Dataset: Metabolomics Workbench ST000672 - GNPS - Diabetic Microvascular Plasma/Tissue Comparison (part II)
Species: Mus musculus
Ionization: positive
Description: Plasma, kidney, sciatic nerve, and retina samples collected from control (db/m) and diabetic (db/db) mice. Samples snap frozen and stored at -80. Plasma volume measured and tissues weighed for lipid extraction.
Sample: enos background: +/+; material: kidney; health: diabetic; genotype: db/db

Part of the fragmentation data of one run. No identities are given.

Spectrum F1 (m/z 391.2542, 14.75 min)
149.0239 = 100
167.0343 = 12
279.1601 = 7
71.0878 = 3
121.0290 = 2
113.1336 = 2
261.1492 = 2
57.0731 = 2

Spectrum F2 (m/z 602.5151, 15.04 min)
602.5142 = 100
88.1137 = 35
212.1169 = 9
417.2569 = 3
419.2558 = 3
537.2581 = 2
542.9171 = 2
525.2218 = 2
555.2632 = 2
525.8933 = 1

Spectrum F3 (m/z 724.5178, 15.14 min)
724.5264 = 100
361.2736 = 19
364.2607 = 12
583.5093 = 8
664.4604 = 5
541.4871 = 3
665.4614 = 2
484.2787 = 2
266.2857 = 1
203.1782 = 1

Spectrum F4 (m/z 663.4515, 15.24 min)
663.4504 = 100
607.3906 = 31
495.2648 = 31
551.3262 = 22
576.4175 = 12
439.2018 = 9
562.3972 = 8
383.1403 = 3
525.9005 = 2
327.0793 = 1

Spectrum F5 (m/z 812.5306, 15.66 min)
812.5258 = 100
627.5349 = 34
184.0740 = 6
197.0800 = 4
795.6274 = 4
671.4941 = 3
341.3066 = 2
727.5751 = 2
725.5190 = 1
769.4644 = 1

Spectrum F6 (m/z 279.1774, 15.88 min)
98.9763 = 100
159.0327 = 62
149.0235 = 47
158.9966 = 46
201.0468 = 22
219.0545 = 21
219.0910 = 17
88.1136 = 13
205.0862 = 5
219.0181 = 3

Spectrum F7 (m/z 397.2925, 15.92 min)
397.2910 = 100
336.9667 = 21
276.9457 = 16
88.1137 = 12
285.1604 = 10
338.9713 = 9
232.9583 = 7
339.1504 = 7
173.0411 = 7
102.1288 = 6

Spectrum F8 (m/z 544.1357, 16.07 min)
544.1374 = 100
154.1194 = 13
413.2690 = 10
227.0806 = 8
509.3422 = 5
167.9919 = 4
224.0210 = 4
526.1288 = 3
526.9034 = 2
135.0820 = 2

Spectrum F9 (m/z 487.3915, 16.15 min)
487.3917 = 100
88.1136 = 29
97.0799 = 8
427.3236 = 5
102.1281 = 4
262.9455 = 1

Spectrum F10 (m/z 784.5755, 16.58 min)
784.5817 = 100
184.0732 = 10
599.5007 = 5
627.5349 = 4
725.5037 = 3
601.5121 = 2
767.5218 = 1
579.5314 = 1
726.5648 = 1
185.0763 = 1

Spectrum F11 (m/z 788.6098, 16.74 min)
788.6137 = 100
184.0732 = 18
603.5336 = 6
647.5021 = 5
185.0772 = 1
786.0972 = 1
745.4835 = 1
729.4742 = 1
745.4637 = 1
398.2977 = 1

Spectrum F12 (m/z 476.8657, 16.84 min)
416.9865 = 100
88.1112 = 100
394.2096 = 97
86.0959 = 61

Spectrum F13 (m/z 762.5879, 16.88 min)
762.5955 = 100
184.0725 = 17
621.4844 = 6
719.4611 = 3
185.0777 = 1
577.5208 = 1
413.2640 = 1
385.2704 = 1
663.4730 = 1

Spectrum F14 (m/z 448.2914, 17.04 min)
448.2948 = 100
88.1135 = 16
327.9661 = 8
387.9655 = 5
102.1293 = 5
365.1836 = 5
149.0224 = 5
378.9102 = 4
413.3025 = 4
285.2389 = 3

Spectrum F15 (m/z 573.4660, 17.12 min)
573.4628 = 100
59.0632 = 13
556.2792 = 11
453.1736 = 9
415.2737 = 8
413.2594 = 6
513.1835 = 6
513.2350 = 5
440.3817 = 5
538.4862 = 4

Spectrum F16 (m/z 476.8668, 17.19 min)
356.9244 = 100
88.1112 = 99

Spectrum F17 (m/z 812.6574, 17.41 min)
627.5331 = 100
184.0726 = 16
341.3056 = 10
795.6223 = 8
197.0803 = 7
769.4845 = 3
671.4946 = 3
753.5405 = 3
629.4982 = 2
629.5391 = 2

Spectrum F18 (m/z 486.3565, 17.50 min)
486.3544 = 100
88.1142 = 26
132.1397 = 2
59.0632 = 2

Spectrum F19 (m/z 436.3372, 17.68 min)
436.3391 = 100
149.0235 = 34
391.2836 = 28
88.1133 = 23
263.0531 = 15
419.3178 = 13
271.9739 = 12
279.1544 = 11
213.9396 = 11
401.2311 = 11

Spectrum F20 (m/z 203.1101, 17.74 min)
143.0555 = 100
82.9991 = 97
101.0086 = 81
203.1123 = 49
143.0196 = 16
101.9506 = 15
102.1287 = 10
161.0688 = 6
102.0946 = 5
111.0027 = 4

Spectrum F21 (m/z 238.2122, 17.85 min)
88.1134 = 100
238.2137 = 32
196.1461 = 9
221.1561 = 6
89.1174 = 6
84.0829 = 3
196.1051 = 3
154.0968 = 3
113.0376 = 2
112.0496 = 2

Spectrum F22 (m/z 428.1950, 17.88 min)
88.1137 = 100
102.1278 = 84
271.1523 = 46
411.1847 = 45
411.2548 = 30
367.9615 = 25
60.0791 = 17
410.9343 = 15
100.1110 = 12
121.0644 = 10

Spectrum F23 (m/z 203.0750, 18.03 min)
82.9987 = 100
143.0550 = 87
101.0099 = 68
143.0191 = 17
161.0948 = 8
111.0048 = 5
101.9524 = 5
203.0754 = 4
102.0891 = 4
125.0224 = 4

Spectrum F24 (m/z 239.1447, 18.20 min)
197.0941 = 100
163.0764 = 73
105.0330 = 65
180.9815 = 47
155.0420 = 28
127.0576 = 27
110.0236 = 23
154.0897 = 18
152.0641 = 18
77.0446 = 15

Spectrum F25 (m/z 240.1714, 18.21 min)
127.0860 = 100
240.1737 = 54
85.0416 = 45
180.9772 = 20
223.1220 = 18
155.1210 = 17
195.1254 = 15
198.0848 = 15
153.0706 = 14
223.1078 = 10

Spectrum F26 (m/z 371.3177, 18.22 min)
59.0622 = 100
88.1122 = 49
267.0018 = 39
129.0589 = 28
355.0670 = 21
310.9665 = 20
311.0188 = 20
111.0474 = 18
354.1973 = 16
311.0492 = 15

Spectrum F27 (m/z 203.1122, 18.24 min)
82.9995 = 100
101.0091 = 86
143.0564 = 78
203.1119 = 37
143.0184 = 29
162.0031 = 9
143.0320 = 9
186.1197 = 8
168.1080 = 7
101.9467 = 7

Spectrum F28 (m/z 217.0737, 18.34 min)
98.9751 = 100
157.0184 = 53
157.0369 = 13
158.0103 = 11
173.0797 = 11
114.9191 = 9
54.9896 = 8
155.0707 = 7
181.0189 = 6
138.9638 = 5

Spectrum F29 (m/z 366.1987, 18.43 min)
279.0933 = 100
366.2029 = 41
88.1128 = 36
282.1862 = 9
201.0493 = 9
306.1615 = 7
200.9751 = 6
181.0667 = 6
283.2121 = 5
243.9998 = 5

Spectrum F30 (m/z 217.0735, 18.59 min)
98.9765 = 100
157.0169 = 67
173.0798 = 22
217.0766 = 10
54.9902 = 8
114.9176 = 7
71.9542 = 6
155.0740 = 5
200.1378 = 5
118.0973 = 4

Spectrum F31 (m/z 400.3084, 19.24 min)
88.1136 = 100
339.9716 = 32
271.1548 = 25
383.2797 = 25
338.9691 = 11
256.9668 = 8
121.0653 = 5
257.9704 = 5
199.0699 = 3
88.0788 = 3

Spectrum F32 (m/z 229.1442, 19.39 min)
187.1404 = 100
169.9635 = 39
187.1079 = 34
127.9550 = 29
127.0858 = 23
210.9918 = 22
168.8796 = 20
102.0966 = 15
100.1140 = 15
54.9415 = 15

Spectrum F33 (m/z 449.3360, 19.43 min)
449.3348 = 100
59.0627 = 30
388.9898 = 24
238.9532 = 18
432.2395 = 11
366.2112 = 8
284.9893 = 7
389.0490 = 5
366.1837 = 4
88.1131 = 4

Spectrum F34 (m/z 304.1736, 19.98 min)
113.0601 = 100
287.1503 = 41
262.9803 = 37
88.1134 = 31
199.1703 = 12
159.0300 = 9
104.9957 = 8
140.0404 = 7
183.9563 = 6
157.0548 = 6
